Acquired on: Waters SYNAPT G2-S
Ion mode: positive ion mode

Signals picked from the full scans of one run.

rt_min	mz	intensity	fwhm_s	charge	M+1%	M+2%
3.75	109.066	4.1e2	8	-	-	-
3.77	210.111	2.5e3	6	1	12	-
3.77	291.120	2.4e3	5	1	25	-
3.77	226.075	1.5e3	5	-	-	-
3.77	286.108	7.7e2	8	-	-	-
3.77	278.136	7.3e2	9	-	-	-
3.80	209.118	3.7e3	5	-	-	-
3.80	411.162	2.0e3	5	-	-	-
3.80	331.081	1.9e3	5	-	-	-
3.80	397.181	1.4e3	4	1	30	-
3.80	409.021	1.2e3	9	-	-	-
3.80	209.155	7.7e2	7	-	-	-
3.80	192.139	6.5e2	5	-	-	-
3.80	455.191	5.1e2	8	-	-	-
3.82	507.114	6.0e3	5	1	25	-
3.82	409.024	9.4e2	15	-	-	-
3.82	163.112	7.1e2	7	-	-	-
3.82	191.144	6.0e2	11	-	-	-
3.82	156.066	5.4e2	6	-	-	-
3.83	203.110	7.6e3	4	1	12	-
3.83	125.096	4.9e3	4	1	11	-
3.83	220.137	1.8e3	4	-	-	-
3.83	143.107	1.5e3	4	-	-	-
3.83	242.119	5.4e2	4	-	-	-
3.83	238.144	5.1e2	7	-	-	-
3.83	419.171	4.9e2	3	-	-	-
3.85	291.157	3.6e3	5	-	-	-
3.85	251.164	1.7e3	5	-	-	-
3.85	325.158	4.7e2	6	-	-	-
3.87	249.073	4.8e3	4	-	-	-
3.87	249.147	3.9e3	4	1	19	-
3.87	167.071	3.9e3	4	-	-	-
3.87	121.065	3.3e3	4	1	9	-
3.87	233.154	1.3e3	7	-	-	-
3.87	265.038	7.7e2	5	-	-	-
3.87	194.118	5.9e2	9	-	-	-
3.87	215.143	5.7e2	7	-	-	-
3.88	265.144	2.9e3	4	-	-	-
3.88	293.136	2.9e3	5	-	-	-
3.88	247.133	2.9e3	5	-	-	-
